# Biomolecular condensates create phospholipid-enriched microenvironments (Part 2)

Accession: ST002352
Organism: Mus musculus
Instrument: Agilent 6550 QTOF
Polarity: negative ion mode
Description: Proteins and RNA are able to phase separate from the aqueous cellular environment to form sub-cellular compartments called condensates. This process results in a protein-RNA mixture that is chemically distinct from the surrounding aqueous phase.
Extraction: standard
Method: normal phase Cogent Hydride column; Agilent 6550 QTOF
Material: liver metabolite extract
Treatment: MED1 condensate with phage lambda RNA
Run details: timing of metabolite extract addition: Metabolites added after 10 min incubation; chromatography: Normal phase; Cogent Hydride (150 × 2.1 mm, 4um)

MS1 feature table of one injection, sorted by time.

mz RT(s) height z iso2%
417.010 47 2.9e4 - -
247.093 47 2.8e4 - -
236.921 47 2.7e4 - -
473.014 47 2.7e4 - -
259.921 47 2.5e4 - -
517.015 47 2.4e4 - -
238.996 47 2.4e4 - -
431.008 47 2.3e4 - -
307.002 47 2.3e4 - -
241.181 47 2.3e4 - -
487.017 47 2.3e4 - -
531.016 47 2.2e4 - -
206.998 47 2.2e4 - -
481.014 47 2.2e4 - -
401.009 47 2.2e4 - -
381.007 47 2.1e4 - -
437.009 47 2.1e4 - -
419.010 47 2.1e4 - -
469.009 47 2.1e4 - -
581.011 47 2.0e4 - -
445.011 47 2.0e4 - -
483.014 47 2.0e4 - -
115.040 47 2.0e4 - -
541.006 47 2.0e4 - -
611.018 47 2.0e4 - -
529.015 47 2.0e4 - -
573.015 47 2.0e4 - -
325.002 47 2.0e4 - -
453.008 47 1.9e4 - -
601.021 47 1.9e4 - -
247.941 47 1.9e4 - -
605.020 47 1.9e4 - -
350.914 47 1.9e4 - -
493.016 47 1.9e4 - -
475.014 47 1.8e4 - -
457.013 47 1.8e4 - -
577.021 47 1.8e4 - -
296.888 47 1.8e4 - -
501.016 47 1.8e4 - -
547.015 47 1.8e4 - -
539.017 47 1.8e4 - -
595.021 47 1.7e4 - -
579.019 47 1.7e4 - -
593.019 47 1.7e4 - -
569.017 48 2.0e4 - -
533.257 50 4.8e4 - -
342.944 50 4.8e4 - -
537.288 51 3.3e4 - -
574.244 52 4.5e4 - -
468.975 52 3.8e4 - -
588.259 52 3.7e4 - -
499.308 52 3.6e4 - -
430.963 52 3.4e4 - -
602.273 52 3.2e4 - -
689.005 52 2.9e4 - -
418.981 52 2.8e4 - -
295.137 52 2.3e4 - -
601.264 53 3.9e4 - -
512.963 53 3.9e4 - -
571.254 53 3.9e4 - -
605.354 54 4.1e4 - -
559.334 54 3.0e4 - -
234.992 55 2.0e4 - -
629.295 55 1.8e4 - -
665.391 56 4.6e4 - -
307.158 56 2.4e4 - -
615.279 56 1.5e4 - -
335.189 56 1.4e4 - -
609.328 57 4.4e4 1 -
513.309 57 1.7e4 - -
689.325 57 1.6e4 - -
529.304 59 3.8e4 - -
412.117 59 2.7e4 - -
427.179 59 2.1e4 - -
675.316 59 1.4e4 - -
212.981 60 3.6e4 - -
124.986 60 3.6e4 - -
432.222 60 2.2e4 - -
426.992 60 2.2e4 - -
162.939 60 2.1e4 - -
567.006 60 1.9e4 - -
771.029 60 1.4e4 - -
757.027 60 1.4e4 - -
787.027 60 1.4e4 - -
839.033 60 1.3e4 - -
807.031 60 1.3e4 - -
309.000 61 3.8e4 - -
180.990 61 3.6e4 - -
163.914 61 3.3e4 - -
408.996 61 3.1e4 - -
417.007 61 3.0e4 - -
435.000 61 2.7e4 - -
441.002 61 2.7e4 - -
458.999 61 2.5e4 - -
517.007 61 2.4e4 - -
491.003 61 2.4e4 - -
449.011 61 2.4e4 - -
549.010 61 2.3e4 - -
531.014 61 2.3e4 - -
481.012 61 2.3e4 - -
467.009 61 2.3e4 - -
473.008 61 2.2e4 - -
423.008 61 2.2e4 - -
485.001 61 2.1e4 - -
403.000 61 2.1e4 - -
373.007 61 2.1e4 - -
303.200 61 2.1e4 - -
613.019 61 2.0e4 - -
505.012 61 2.0e4 - -
523.009 61 2.0e4 - -
581.015 61 2.0e4 - -
631.017 61 2.0e4 - -
599.011 61 2.0e4 - -
541.007 61 1.9e4 - -
405.010 61 1.9e4 - -
537.014 61 1.9e4 - -
619.019 61 1.9e4 - -
455.009 61 1.9e4 - -
479.010 61 1.9e4 - -
555.014 61 1.9e4 - -
529.012 61 1.8e4 - -
637.019 61 1.8e4 - -
591.013 61 1.8e4 - -
645.020 61 1.8e4 - -
431.010 61 1.8e4 - -
627.020 61 1.8e4 - -
535.010 61 1.8e4 - -
655.019 61 1.7e4 - -
663.021 61 1.7e4 - -
605.015 61 1.7e4 - -
569.016 61 1.7e4 - -
725.024 61 1.7e4 1 86
573.012 61 1.7e4 - -
679.021 61 1.7e4 - -
607.021 61 1.7e4 - -
509.004 61 1.7e4 - -
543.016 61 1.7e4 - -
695.023 61 1.7e4 - -
379.005 61 1.7e4 - -
577.017 61 1.7e4 - -
617.016 61 1.7e4 - -
675.024 61 1.7e4 - -
493.014 61 1.7e4 - -
705.022 61 1.7e4 - -
709.026 61 1.6e4 - -
547.015 61 1.6e4 - -
355.000 61 1.6e4 - -
561.017 61 1.6e4 - -
633.021 61 1.6e4 - -
545.016 61 1.6e4 - -
595.019 61 1.6e4 - -
685.020 61 1.6e4 - -
593.019 61 1.6e4 - -
649.018 61 1.6e4 - -
687.020 61 1.6e4 - -
297.002 61 1.6e4 - -
503.008 61 1.6e4 - -
461.013 61 1.6e4 - -
611.018 61 1.6e4 - -
559.011 61 1.6e4 - -
575.018 61 1.6e4 - -
673.020 61 1.6e4 - -
497.015 61 1.6e4 - -
501.013 61 1.6e4 - -
731.023 61 1.6e4 - -
601.018 61 1.6e4 - -
713.023 61 1.6e4 - -
719.023 61 1.6e4 - -
677.023 61 1.6e4 - -
791.030 61 1.6e4 - -
579.016 61 1.5e4 - -
759.028 61 1.5e4 - -
551.015 61 1.5e4 - -
483.013 61 1.5e4 - -
701.023 61 1.5e4 - -
735.025 61 1.5e4 - -
657.023 61 1.5e4 - -
737.024 61 1.5e4 - -
527.011 61 1.5e4 - -
615.018 61 1.5e4 - -
693.023 61 1.5e4 - -
641.018 61 1.5e4 - -
629.018 61 1.5e4 - -
703.024 61 1.5e4 - -
739.027 61 1.5e4 - -
609.018 61 1.5e4 - -
447.009 61 1.5e4 - -
809.031 61 1.5e4 - -
421.004 61 1.5e4 - -
697.023 61 1.5e4 - -
691.022 61 1.5e4 - -
436.999 61 1.5e4 - -
723.023 61 1.5e4 - -
565.015 61 1.5e4 - -
515.014 61 1.5e4 - -
707.026 61 1.5e4 - -
721.025 61 1.5e4 - -
699.021 61 1.5e4 - -
745.025 61 1.5e4 - -
533.014 61 1.5e4 - -
